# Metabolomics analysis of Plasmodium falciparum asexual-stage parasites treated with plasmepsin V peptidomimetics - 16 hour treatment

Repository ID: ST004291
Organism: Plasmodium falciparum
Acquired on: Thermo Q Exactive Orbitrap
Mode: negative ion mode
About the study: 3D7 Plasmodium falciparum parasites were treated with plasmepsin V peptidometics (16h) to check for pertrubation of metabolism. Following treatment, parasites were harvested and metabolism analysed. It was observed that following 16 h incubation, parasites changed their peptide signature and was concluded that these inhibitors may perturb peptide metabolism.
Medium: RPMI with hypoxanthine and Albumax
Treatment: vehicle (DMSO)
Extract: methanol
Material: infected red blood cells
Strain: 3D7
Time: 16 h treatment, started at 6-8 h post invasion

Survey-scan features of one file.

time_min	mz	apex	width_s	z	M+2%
10.08	908.710	8.7e4	16	-	-
10.10	206.047	1.8e5	110	-	-
10.10	682.933	1.8e5	17	-	-
10.10	930.690	1.3e5	16	-	-
10.10	616.985	8.8e4	12	-	-
10.10	921.031	8.6e4	16	-	-
10.10	167.058	8.5e4	6	-	-
10.11	652.790	1.2e5	17	-	-
10.11	466.935	8.2e4	8	-	-
10.13	660.949	3.5e5	22	1	-
10.13	565.976	1.4e5	18	-	-
10.13	221.082	1.0e5	8	-	-
10.13	534.005	9.7e4	9	-	-
10.13	744.932	7.8e4	15	-	-
10.14	247.093	2.0e5	15	-	-
10.14	788.897	1.1e5	12	-	-
10.14	115.076	7.4e4	6	-	-
10.16	638.968	1.7e5	19	-	-
10.16	204.088	1.1e5	18	-	-
10.16	618.957	1.0e5	5	-	-
10.16	632.043	9.9e4	9	-	-
10.17	515.330	2.4e5	48	-	-
10.17	435.935	1.9e5	18	-	-
10.17	766.915	1.3e5	16	-	-
10.17	407.028	1.1e5	15	-	-
10.17	816.069	8.1e4	6	-	-
10.17	130.039	7.6e4	14	-	-
10.17	105.936	7.5e4	14	-	-
10.19	212.018	1.4e5	10	-	-
10.19	450.023	1.1e5	6	-	-
10.19	512.994	9.3e4	8	-	-
10.20	93.973	9.6e4	7	-	-
10.20	410.098	8.1e4	13	-	-
10.22	255.982	2.1e5	17	-	-
10.22	438.236	1.2e5	12	-	-
10.22	837.049	1.1e5	18	-	-
10.23	510.992	3.2e5	22	-	-
10.23	487.306	3.1e5	26	-	-
10.23	170.080	1.5e5	10	-	-
10.23	685.025	1.1e5	6	-	-
10.25	190.010	3.3e5	13	-	-
10.25	214.069	9.8e4	4	-	-
10.25	679.505	8.1e4	7	-	-
10.26	643.034	1.5e5	5	-	-
10.26	741.501	1.2e5	10	-	-
10.26	753.067	9.5e4	13	-	-
10.28	388.116	1.9e5	13	-	-
10.28	264.109	1.4e5	9	-	-
10.28	202.109	1.1e5	9	-	-
10.28	101.735	5.9e4	8	-	-
10.31	815.067	2.2e5	8	-	-
10.31	731.084	2.1e5	13	-	-
10.31	969.185	1.5e5	6	-	-
10.31	158.119	1.5e5	9	-	-
10.31	345.052	1.2e5	7	-	-
10.31	160.098	1.1e5	12	-	-
10.31	188.948	7.4e4	5	-	-
10.33	647.102	2.6e5	12	-	-
10.33	348.091	2.2e5	13	-	-
10.33	489.303	1.4e5	13	-	-
10.33	225.150	7.1e4	4	-	-
10.34	188.931	8.7e4	5	-	-
10.36	225.171	9.1e4	15	-	-
10.36	155.010	7.7e4	7	-	-
10.37	440.208	1.6e5	8	-	-
10.37	196.062	1.5e5	6	-	-
10.37	101.735	8.3e4	7	-	-
10.37	239.140	7.3e4	16	-	-
10.40	709.103	3.4e5	15	-	-
10.43	541.135	3.4e5	13	-	-
10.43	841.236	1.3e5	6	-	-
10.45	237.151	3.2e5	13	-	-
10.45	692.432	2.8e5	18	-	-
10.46	605.135	1.6e5	21	-	-
10.46	100.982	1.3e5	9	-	-
10.48	92.067	9.9e4	12	-	-
10.49	448.179	3.3e5	12	-	-
10.51	235.075	1.8e5	12	-	-
10.55	321.074	3.0e5	16	-	-
10.55	106.981	1.6e5	16	-	-
10.57	304.066	3.3e5	9	-	-
10.57	262.072	1.7e5	6	-	-
10.60	123.902	3.0e5	193	-	-
10.63	237.186	1.9e5	5	-	-
10.65	354.171	3.5e5	11	-	-
10.66	969.183	1.8e5	5	-	-
10.66	885.199	1.3e5	5	-	-
10.68	647.102	1.7e5	6	-	-
10.69	151.015	1.8e5	153	-	-
10.69	144.030	1.5e5	11	-	-
10.69	460.135	1.3e5	8	-	-
10.69	815.065	1.2e5	6	-	-
10.69	638.968	9.1e4	10	-	-
10.69	713.475	8.3e4	5	-	-
10.69	793.084	7.2e4	6	-	-
10.71	533.003	2.7e5	10	1	-
10.71	510.993	1.4e5	11	-	-
10.71	753.067	9.9e4	6	-	-
10.71	482.116	7.6e4	7	-	-
10.71	203.067	7.4e4	12	-	-
10.72	576.966	3.3e5	8	-	-
10.72	136.040	1.6e5	16	-	-
10.72	145.984	1.4e5	18	-	-
10.72	406.033	9.8e4	6	-	-
10.72	565.976	6.4e4	6	-	-
10.72	157.051	6.1e4	8	-	-
10.74	554.985	2.9e5	10	-	-
10.74	114.936	8.9e4	182	-	-
10.74	116.934	7.6e4	36	-	-
10.75	487.306	2.2e5	12	1	44
10.75	660.950	2.0e5	9	1	-
10.75	455.931	1.4e5	11	2	-
10.75	682.933	1.1e5	11	-	-
10.75	435.935	8.4e4	6	-	-
10.75	761.481	6.8e4	20	-	-
10.75	390.169	5.8e4	7	-	-
10.77	116.072	3.5e5	13	1	-
10.77	240.047	1.4e5	10	-	-
10.79	488.917	1.5e5	8	-	-
10.79	284.036	1.2e5	10	-	-
10.79	96.988	9.3e4	9	-	-
10.79	512.473	6.2e4	7	-	-
10.80	411.983	1.4e5	10	-	-
10.80	136.999	1.3e5	166	-	-
10.80	473.983	6.5e4	7	-	-
10.80	306.018	6.2e4	11	-	-
10.80	324.029	6.1e4	9	-	-
10.82	119.035	1.3e5	16	-	-
10.82	473.311	1.0e5	54	-	-
10.82	346.011	9.7e4	10	-	-
10.82	495.965	8.4e4	9	-	-
10.82	247.166	8.4e4	8	-	-
10.82	517.947	7.2e4	12	-	-
10.82	130.098	7.1e4	11	-	-
10.83	283.164	1.7e5	10	-	-
10.83	390.000	8.2e4	9	-	-
10.83	593.937	7.7e4	12	-	-
10.83	623.912	7.7e4	11	-	-
10.85	214.070	2.6e5	14	-	-
10.85	487.972	9.2e4	12	-	-
10.85	659.909	8.6e4	12	-	-
10.85	391.438	6.8e4	8	-	-
10.86	170.080	2.9e5	14	-	-
10.86	553.945	1.3e5	13	-	-
10.86	444.420	5.9e4	11	-	-
10.88	228.956	9.8e4	36	-	-
10.88	96.988	9.7e4	23	-	-
10.88	447.980	7.3e4	10	-	-
10.90	288.156	3.3e5	26	1	-
10.90	272.922	2.6e5	93	-	-
10.90	215.065	2.3e5	13	-	-
10.93	382.173	2.1e5	19	-	-
10.93	758.754	1.0e5	33	-	-
10.93	305.081	6.5e4	17	-	-
10.93	273.916	6.1e4	14	-	-
10.94	546.823	3.3e5	65	-	-
10.94	207.945	9.5e4	14	-	-
10.94	379.881	8.2e4	13	-	-
10.96	101.981	1.9e5	20	-	-
10.96	419.874	6.4e4	13	-	-
10.98	313.908	8.0e4	14	-	-
10.99	930.691	3.0e5	56	-	-
10.99	802.745	1.1e5	19	-	-
10.99	401.370	9.1e4	48	-	-
10.99	632.795	8.9e4	14	-	-
10.99	368.384	8.2e4	22	-	-
10.99	526.833	6.6e4	20	-	-
10.99	844.726	6.2e4	9	-	-
11.01	378.886	2.2e5	79	-	-
11.01	389.877	1.3e5	54	-	-
11.01	665.779	1.1e5	44	-	-
11.01	1098.656	7.9e4	24	-	-
11.01	791.743	7.8e4	10	-	-
11.01	771.744	6.0e4	16	-	-
11.03	908.710	1.3e5	51	-	-
11.03	145.971	1.3e5	19	-	-
11.03	1036.655	1.1e5	20	-	-
11.03	738.759	8.4e4	14	-	-
11.03	431.868	7.2e4	55	-	-
11.03	654.790	6.9e4	18	-	-
11.04	579.811	1.3e5	48	-	-
11.04	559.815	1.2e5	50	-	-
11.04	314.900	1.1e5	53	-	-
11.04	440.887	1.1e5	81	-	-
11.04	685.778	1.0e5	16	-	-
11.04	590.815	9.8e4	61	-	-
11.06	718.762	3.5e5	49	1	-
11.06	401.871	1.6e5	60	-	-
11.06	1014.674	1.2e5	55	-	-
11.06	171.066	8.6e4	25	-	-
11.06	187.098	8.4e4	27	-	-
11.07	453.850	7.3e4	52	-	-
11.09	462.869	8.8e4	64	-	-
11.09	568.833	7.8e4	25	-	-
11.09	233.078	7.6e4	16	-	-
11.11	335.900	9.0e4	72	-	-
11.12	652.788	1.6e5	33	-	-
11.14	233.021	1.5e5	14	-	-
11.15	179.056	8.5e4	16	-	-
11.15	437.168	6.1e4	17	-	-
